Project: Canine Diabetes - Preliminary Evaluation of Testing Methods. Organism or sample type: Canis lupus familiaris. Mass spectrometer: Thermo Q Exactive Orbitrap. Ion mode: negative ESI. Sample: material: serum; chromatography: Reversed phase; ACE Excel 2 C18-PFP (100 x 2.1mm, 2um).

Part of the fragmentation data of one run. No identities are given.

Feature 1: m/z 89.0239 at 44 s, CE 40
59.013 14
60.992 100
71.013 5

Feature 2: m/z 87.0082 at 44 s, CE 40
59.013 8
72.993 9
83.921 1
87.008 100

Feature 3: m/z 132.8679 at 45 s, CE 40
59.013 2
60.013 10
61.010 100
71.013 4
72.993 2
88.040 2
96.969 2
115.004 1
132.868 4

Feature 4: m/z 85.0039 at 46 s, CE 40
57.993 8
68.956 15
85.004 100

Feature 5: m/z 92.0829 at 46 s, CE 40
62.911 21
62.997 19
65.014 100
72.993 25

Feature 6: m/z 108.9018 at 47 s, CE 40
61.988 71
108.902 100

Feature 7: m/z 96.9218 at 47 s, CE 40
78.958 100
79.957 53
96.922 36

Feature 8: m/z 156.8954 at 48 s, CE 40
59.024 8
71.025 15
72.009 1
96.960 1
97.004 100
114.031 69
128.901 1
140.010 3

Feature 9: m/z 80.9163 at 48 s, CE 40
80.916 100

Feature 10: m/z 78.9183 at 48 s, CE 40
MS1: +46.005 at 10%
63.962 8
78.919 100

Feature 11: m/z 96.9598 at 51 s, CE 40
78.958 9
79.957 4
96.960 100

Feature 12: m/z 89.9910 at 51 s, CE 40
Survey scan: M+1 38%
60.992 100
61.996 4
89.991 5

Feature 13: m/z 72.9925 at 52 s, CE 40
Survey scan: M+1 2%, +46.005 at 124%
72.993 100

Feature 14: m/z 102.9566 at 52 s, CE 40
57.034 2
59.013 100
61.988 4
74.024 3
74.961 9
75.008 4
92.086 2

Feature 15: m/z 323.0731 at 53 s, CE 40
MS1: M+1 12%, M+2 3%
60.992 21
87.925 1
88.988 100
92.084 1
103.920 4
104.928 3
106.944 3
160.919 7

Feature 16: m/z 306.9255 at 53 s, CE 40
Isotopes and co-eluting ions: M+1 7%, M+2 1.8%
88.040 1
90.971 31
144.946 100
216.931 18

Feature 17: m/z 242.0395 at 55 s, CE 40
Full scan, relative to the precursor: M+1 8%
60.992 18
88.040 21
88.988 100
110.971 4
116.948 6
146.961 8
152.044 92
170.055 9
222.799 5

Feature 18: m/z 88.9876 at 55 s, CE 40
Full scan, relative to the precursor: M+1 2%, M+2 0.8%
60.992 100
88.988 64

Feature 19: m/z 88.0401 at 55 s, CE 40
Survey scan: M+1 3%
58.997 2
60.993 100
72.368 2
72.389 3
88.040 18

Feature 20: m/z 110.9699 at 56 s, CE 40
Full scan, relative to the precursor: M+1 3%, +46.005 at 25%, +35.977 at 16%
66.034 93
79.957 100
83.014 57
110.969 67

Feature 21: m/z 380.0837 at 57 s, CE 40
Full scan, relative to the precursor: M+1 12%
51.617 5
60.345 5
60.992 7
62.607 6
69.176 6
76.517 6
88.988 100
103.448 6
124.424 6
193.086 7
270.387 7

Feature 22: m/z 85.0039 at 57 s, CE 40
57.993 7
85.004 100

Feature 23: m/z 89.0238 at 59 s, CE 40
60.992 100

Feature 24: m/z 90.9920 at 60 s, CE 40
60.992 55
61.996 21
62.997 71
72.993 17
90.992 100

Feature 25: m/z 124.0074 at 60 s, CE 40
77.899 2
79.957 93
124.008 100

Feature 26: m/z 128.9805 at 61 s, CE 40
57.034 11
58.940 8
60.992 38
88.987 100
110.970 66

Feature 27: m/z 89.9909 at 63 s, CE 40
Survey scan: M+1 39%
60.992 100
61.996 4
89.991 5

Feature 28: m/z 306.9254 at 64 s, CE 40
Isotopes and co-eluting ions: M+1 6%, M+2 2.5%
90.971 30
92.084 2
144.946 100
216.931 13

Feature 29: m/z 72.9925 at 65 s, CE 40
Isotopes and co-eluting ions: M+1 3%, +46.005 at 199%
53.641 1
58.378 1
72.993 100

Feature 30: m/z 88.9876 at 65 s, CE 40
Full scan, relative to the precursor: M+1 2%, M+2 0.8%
60.992 100
88.988 61

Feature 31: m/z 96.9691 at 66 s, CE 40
78.958 100
79.957 48

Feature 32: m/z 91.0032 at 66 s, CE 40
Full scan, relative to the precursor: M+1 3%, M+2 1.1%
60.993 100
61.996 22
62.997 99
72.993 32

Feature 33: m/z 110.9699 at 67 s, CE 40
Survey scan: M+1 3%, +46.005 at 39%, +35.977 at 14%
70.060 42
92.084 100
110.970 66

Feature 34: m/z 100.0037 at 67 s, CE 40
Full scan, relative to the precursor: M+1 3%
72.993 100
100.004 8

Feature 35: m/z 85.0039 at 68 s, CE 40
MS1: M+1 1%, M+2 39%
57.993 5
85.004 100

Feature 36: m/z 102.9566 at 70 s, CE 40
57.034 4
59.013 100

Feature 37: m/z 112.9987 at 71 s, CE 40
68.995 100

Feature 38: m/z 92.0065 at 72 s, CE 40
60.992 10
62.997 43
65.014 100
72.993 32
73.017 9
89.012 22

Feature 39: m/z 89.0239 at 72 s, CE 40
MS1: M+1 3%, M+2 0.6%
60.992 6
71.013 4
87.008 2
89.024 100

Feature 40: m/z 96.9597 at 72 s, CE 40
78.958 11
79.957 4
96.960 100

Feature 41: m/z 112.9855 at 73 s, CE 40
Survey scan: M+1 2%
68.995 100
112.986 4

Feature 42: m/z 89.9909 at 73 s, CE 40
60.992 100
60.995 19
71.013 87
87.008 84

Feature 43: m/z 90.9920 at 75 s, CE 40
60.993 45
62.997 100
72.016 29
90.992 39

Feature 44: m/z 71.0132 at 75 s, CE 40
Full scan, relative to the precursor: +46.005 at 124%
71.013 100

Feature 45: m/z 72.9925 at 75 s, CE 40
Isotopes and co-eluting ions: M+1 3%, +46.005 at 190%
51.487 1
55.462 1
60.697 1
72.993 100

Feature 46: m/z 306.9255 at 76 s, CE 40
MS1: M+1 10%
88.988 4
89.024 5
90.971 29
96.960 3
130.967 2
142.966 8
144.946 100
144.982 9
148.977 2
160.977 6
162.993 18
216.931 17
216.966 7
218.983 2
232.998 8
235.013 5

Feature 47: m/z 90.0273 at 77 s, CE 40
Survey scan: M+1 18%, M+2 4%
60.992 100
61.996 8
71.013 10
87.008 5
90.028 32

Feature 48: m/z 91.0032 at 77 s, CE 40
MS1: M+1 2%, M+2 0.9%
60.992 57
61.996 27
62.997 100
72.993 14

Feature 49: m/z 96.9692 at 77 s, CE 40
78.958 100
79.957 53

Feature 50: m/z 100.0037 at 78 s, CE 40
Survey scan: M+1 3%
72.993 100
100.004 10

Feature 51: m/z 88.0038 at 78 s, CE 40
58.465 5
60.992 100
71.166 4

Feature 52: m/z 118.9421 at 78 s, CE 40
59.013 4
72.993 100
74.024 5
75.008 72
95.952 25
97.085 2
100.988 8
118.942 65

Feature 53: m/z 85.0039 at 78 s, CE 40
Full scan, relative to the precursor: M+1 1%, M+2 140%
57.993 7
85.004 100

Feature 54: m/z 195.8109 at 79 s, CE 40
96.960 48
158.846 3
160.842 100
195.811 18

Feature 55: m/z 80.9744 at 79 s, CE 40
55.741 100
60.446 87
69.454 83

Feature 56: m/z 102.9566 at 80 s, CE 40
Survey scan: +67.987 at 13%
57.034 2
59.013 100
75.008 2
92.084 3

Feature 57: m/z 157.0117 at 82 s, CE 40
60.993 29
71.990 1
84.990 28
87.009 2
88.988 100
89.024 93
90.028 2
96.960 10
128.900 2
133.914 1
155.050 1

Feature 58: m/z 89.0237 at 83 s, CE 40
60.992 100
71.013 1
89.024 43

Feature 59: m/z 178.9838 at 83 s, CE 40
59.013 24
60.992 27
71.013 14
88.988 100
89.024 3
90.978 2
90.998 9
96.989 5
101.024 1
122.959 2
134.968 16
134.988 7
135.004 2
150.954 3
151.825 1
156.103 1

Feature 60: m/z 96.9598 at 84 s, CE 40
78.958 8
79.957 5
96.960 100
